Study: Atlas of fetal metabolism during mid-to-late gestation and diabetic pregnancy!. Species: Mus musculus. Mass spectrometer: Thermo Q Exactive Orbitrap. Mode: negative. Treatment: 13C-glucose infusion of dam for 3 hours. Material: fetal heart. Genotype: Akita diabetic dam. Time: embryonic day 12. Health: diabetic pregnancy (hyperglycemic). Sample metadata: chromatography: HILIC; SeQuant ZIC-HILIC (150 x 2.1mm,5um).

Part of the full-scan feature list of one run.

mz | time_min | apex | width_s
182.987 | 11.19 | 6.2e4 | 21
251.040 | 11.19 | 3.9e4 | 28
171.073 | 11.19 | 2.4e4 | 24
326.042 | 11.19 | 2.1e4 | 21
174.917 | 11.19 | 2.0e4 | 96
271.022 | 11.19 | 1.4e4 | 24
166.029 | 11.19 | 1.3e4 | 224
305.047 | 11.19 | 1.1e4 | 14
134.924 | 11.19 | 1.0e4 | 100
170.996 | 11.25 | 1.0e5 | 90
172.957 | 11.25 | 9.4e4 | 76
182.956 | 11.25 | 7.3e4 | 69
422.086 | 11.25 | 6.3e4 | 17
198.014 | 11.25 | 3.0e4 | 17
462.065 | 11.25 | 2.3e4 | 17
162.959 | 11.25 | 1.9e4 | 90
126.029 | 11.25 | 1.8e4 | 28
178.025 | 11.25 | 1.7e4 | 17
273.023 | 11.25 | 1.6e4 | 21
161.092 | 11.25 | 1.6e4 | 24
205.050 | 11.25 | 1.5e4 | 28
285.154 | 11.25 | 1.5e4 | 14
189.072 | 11.25 | 1.3e4 | 24
154.946 | 11.25 | 1.3e4 | 76
313.015 | 11.25 | 1.3e4 | 21
166.046 | 11.25 | 1.1e4 | 441
215.064 | 11.25 | 1.1e4 | 21
173.956 | 11.25 | 1.0e4 | 69
231.914 | 11.25 | 9.1e3 | 31
262.144 | 11.25 | 8.4e3 | 65
161.008 | 11.30 | 1.7e5 | 17
307.994 | 11.30 | 3.2e4 | 93
184.951 | 11.30 | 2.0e4 | 146
234.004 | 11.30 | 1.5e4 | 17
182.942 | 11.30 | 1.3e4 | 73
182.934 | 11.36 | 6.3e4 | 14
183.028 | 11.36 | 5.2e4 | 31
223.024 | 11.36 | 5.2e4 | 17
185.027 | 11.36 | 1.7e4 | 75
377.982 | 11.36 | 1.3e4 | 86
315.848 | 11.36 | 1.2e4 | 24
242.913 | 11.36 | 1.1e4 | 86
239.871 | 11.42 | 1.4e5 | 24
242.872 | 11.42 | 1.4e5 | 24
160.891 | 11.42 | 8.0e4 | 24
159.893 | 11.42 | 7.9e4 | 24
164.894 | 11.42 | 4.6e4 | 24
161.893 | 11.42 | 4.4e4 | 27
197.008 | 11.42 | 2.6e4 | 21
260.851 | 11.42 | 1.4e4 | 20
259.852 | 11.42 | 1.1e4 | 17
237.870 | 11.48 | 2.4e5 | 24
234.871 | 11.48 | 2.2e5 | 24
236.869 | 11.48 | 1.4e5 | 24
162.892 | 11.48 | 1.2e5 | 24
163.998 | 11.48 | 7.7e4 | 24
156.893 | 11.48 | 6.9e4 | 24
158.892 | 11.48 | 4.3e4 | 24
318.847 | 11.48 | 2.0e4 | 20
262.852 | 11.48 | 1.9e4 | 24
367.234 | 11.48 | 1.8e4 | 24
241.869 | 11.48 | 1.8e4 | 24
316.847 | 11.48 | 1.7e4 | 24
429.234 | 11.48 | 1.5e4 | 24
235.871 | 11.48 | 1.1e4 | 17
312.848 | 11.48 | 1.1e4 | 20
314.847 | 11.48 | 1.1e4 | 24
256.853 | 11.48 | 1.1e4 | 21
182.937 | 11.53 | 7.1e4 | 17
184.893 | 11.53 | 1.3e4 | 79
145.086 | 11.53 | 8.7e3 | 427
156.004 | 11.59 | 1.7e5 | 20
585.045 | 11.59 | 1.2e5 | 20
601.008 | 11.59 | 1.1e5 | 20
582.035 | 11.59 | 8.6e4 | 20
622.990 | 11.59 | 4.8e4 | 20
112.014 | 11.59 | 3.1e4 | 20
584.042 | 11.59 | 2.7e4 | 20
607.028 | 11.59 | 2.1e4 | 17
698.984 | 11.59 | 2.0e4 | 20
127.013 | 11.59 | 1.7e4 | 34
187.119 | 11.59 | 1.5e4 | 27
644.972 | 11.59 | 1.4e4 | 17
720.966 | 11.59 | 1.0e4 | 13
328.924 | 11.59 | 9.3e3 | 86
173.008 | 11.64 | 6.3e4 | 31
235.024 | 11.64 | 5.5e4 | 20
289.009 | 11.64 | 4.0e4 | 20
417.234 | 11.64 | 4.0e4 | 27
402.994 | 11.64 | 2.2e4 | 20
604.018 | 11.64 | 1.9e4 | 13
225.003 | 11.64 | 1.8e4 | 17
222.999 | 11.64 | 1.5e4 | 24
355.234 | 11.64 | 1.1e4 | 24
252.014 | 11.64 | 8.5e3 | 13
184.953 | 11.70 | 1.8e4 | 34
237.040 | 11.70 | 1.6e4 | 13
166.013 | 11.76 | 5.0e4 | 34
159.113 | 11.76 | 2.6e4 | 27
182.981 | 11.76 | 2.2e4 | 31
